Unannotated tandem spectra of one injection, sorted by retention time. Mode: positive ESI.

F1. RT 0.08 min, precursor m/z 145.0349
78.997 1
84.960 11
97.007 7
102.970 1
104.009 4
121.966 10
122.019 100
126.955 2
145.034 1

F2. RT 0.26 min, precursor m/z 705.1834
59.911 2
110.120 3
201.933 100
327.395 3
485.302 13
698.822 3
705.183 36

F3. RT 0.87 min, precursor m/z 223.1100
54.959 5
84.960 18
120.081 100
149.059 11
166.086 55
168.837 7
209.212 8

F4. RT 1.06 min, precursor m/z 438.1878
86.096 23
104.107 40
118.925 6
184.073 100

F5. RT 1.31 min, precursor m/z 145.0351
57.034 1
71.049 1
78.997 2
84.960 15
97.008 6
102.970 1
104.008 2
116.997 1
117.070 4
121.966 10
122.019 100
123.022 1
145.035 2

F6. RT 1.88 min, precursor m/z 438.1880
86.096 15
104.107 100
160.888 6
184.073 84
438.186 13

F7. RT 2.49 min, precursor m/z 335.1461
70.065 58
99.782 50
120.080 100
275.580 54
319.116 60
319.462 53

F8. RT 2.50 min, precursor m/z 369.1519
70.065 10
84.030 4
109.101 6
149.908 5
161.047 5
229.143 11
267.117 8
356.012 6
365.326 6
369.151 100

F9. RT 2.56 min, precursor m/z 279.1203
65.042 5
72.081 23
97.966 6
107.069 5
126.022 39
209.165 24
279.121 100

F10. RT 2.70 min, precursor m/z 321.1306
70.065 4
86.096 12
175.111 3
206.154 7
250.833 3
303.120 5
321.130 100

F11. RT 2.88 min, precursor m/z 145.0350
60.987 1
78.997 3
84.960 11
91.054 1
97.008 6
102.970 1
104.008 5
105.070 2
115.054 2
117.070 12
121.966 5
122.019 100
140.030 2
145.035 1

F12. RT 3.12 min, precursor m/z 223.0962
57.034 22
78.102 3
79.055 4
81.034 8
84.959 5
93.070 6
95.049 8
97.028 5
107.049 100
109.028 38
109.065 5
111.044 4
117.069 6
119.086 4
121.064 7
131.085 5
135.080 6
149.059 5
163.075 17
176.981 6
177.090 5
181.086 7
191.070 5
199.997 7
223.094 53

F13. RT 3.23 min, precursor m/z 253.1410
84.960 3
99.043 4
126.849 4
133.100 7
153.195 4
180.065 8
194.156 4
205.103 4
211.064 4
229.075 26
235.094 6
247.085 4
249.092 6
253.140 100

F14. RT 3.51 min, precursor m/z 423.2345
57.034 2
59.898 2
74.012 2
100.111 2
129.054 3
147.081 2
208.862 2
217.064 2
401.820 2
404.357 2
423.240 100

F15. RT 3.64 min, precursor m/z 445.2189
61.041 3
86.096 3
445.219 100

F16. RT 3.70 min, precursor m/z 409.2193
54.060 3
67.054 4
93.069 4
128.900 5
184.075 4
269.175 13
306.244 4
312.867 4
382.300 4
392.185 5
409.219 100

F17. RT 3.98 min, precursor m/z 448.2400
81.070 10
86.096 6
95.049 6
104.107 10
131.119 6
184.073 10
241.168 6
373.884 6
429.224 8
448.241 100

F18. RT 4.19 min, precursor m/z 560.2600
60.081 7
70.065 2
72.081 2
79.925 1
86.096 26
104.107 84
105.110 2
110.071 2
112.013 1
125.000 8
131.111 1
184.073 100
185.077 2
337.250 1
436.261 1
542.284 2
560.261 18

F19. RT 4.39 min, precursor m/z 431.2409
67.054 5
69.070 6
81.874 6
83.085 5
93.070 7
105.070 8
109.064 7
133.101 10
184.073 6
315.267 7
413.192 9
431.241 100

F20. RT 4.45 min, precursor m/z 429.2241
139.977 3
149.119 2
255.116 3
429.228 100

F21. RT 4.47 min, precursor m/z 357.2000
75.904 42
79.055 43
93.070 100
95.085 50
105.069 73
117.069 57
119.086 60
149.097 45
157.101 49
163.112 58
167.085 51
173.096 52
184.074 56
208.164 55
227.145 50
231.187 56
339.195 86

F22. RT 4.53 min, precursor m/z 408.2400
62.899 2
69.070 4
71.086 4
79.054 4
81.070 4
83.000 2
83.050 3
88.076 2
95.049 3
95.085 5
107.049 3
107.085 3
117.069 4
129.054 3
131.085 3
143.086 3
184.073 4
222.117 6
243.083 4
299.199 4
363.213 3
408.245 100

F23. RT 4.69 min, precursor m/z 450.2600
55.032 2
65.015 2
184.073 4
200.932 2
210.123 3
309.240 4
344.914 3
450.253 100

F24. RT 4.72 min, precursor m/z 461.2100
62.060 12
74.050 4
81.070 5
85.027 5
91.055 5
93.070 6
119.085 5
138.934 5
157.100 5
161.133 6
184.074 8
203.179 9
245.189 9
319.226 10
381.791 6
461.208 100

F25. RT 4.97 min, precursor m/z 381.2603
71.086 1
80.058 1
81.033 2
81.070 2
104.107 2
121.064 3
129.055 3
147.079 2
184.074 3
270.698 1
287.038 1
381.261 100

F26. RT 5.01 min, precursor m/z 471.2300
53.065 3
64.023 4
103.141 5
175.058 4
184.073 9
299.841 4
333.173 32
351.184 35
471.236 100

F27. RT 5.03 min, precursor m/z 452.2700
52.969 6
121.066 6
138.849 7
184.073 28
452.273 100

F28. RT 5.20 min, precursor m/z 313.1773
51.056 5
66.018 4
79.055 4
79.076 4
84.960 5
121.101 6
129.070 8
155.085 5
169.100 8
180.943 5
218.869 6
220.906 5
232.926 5
239.179 5
248.899 12
263.177 6
281.190 8
313.177 100

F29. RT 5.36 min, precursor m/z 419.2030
109.102 3
163.805 3
181.047 4
184.073 4
219.099 16
237.189 3
261.144 3
291.223 3
338.208 3
365.690 3
391.177 13
419.199 100

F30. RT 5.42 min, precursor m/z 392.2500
81.070 3
86.096 4
109.101 3
184.073 5
242.986 4
259.084 4
333.171 4
347.219 6
348.221 5
351.185 8
392.248 100

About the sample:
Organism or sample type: Mus musculus
Acquired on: Q Exactive
Preparation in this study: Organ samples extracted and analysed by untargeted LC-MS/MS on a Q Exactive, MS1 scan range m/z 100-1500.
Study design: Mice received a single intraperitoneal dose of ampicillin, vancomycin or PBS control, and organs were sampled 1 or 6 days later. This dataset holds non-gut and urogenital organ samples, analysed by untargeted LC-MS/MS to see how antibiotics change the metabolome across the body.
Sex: female
Material: liver
Study: ABX 3D Mouse Plates 22-28
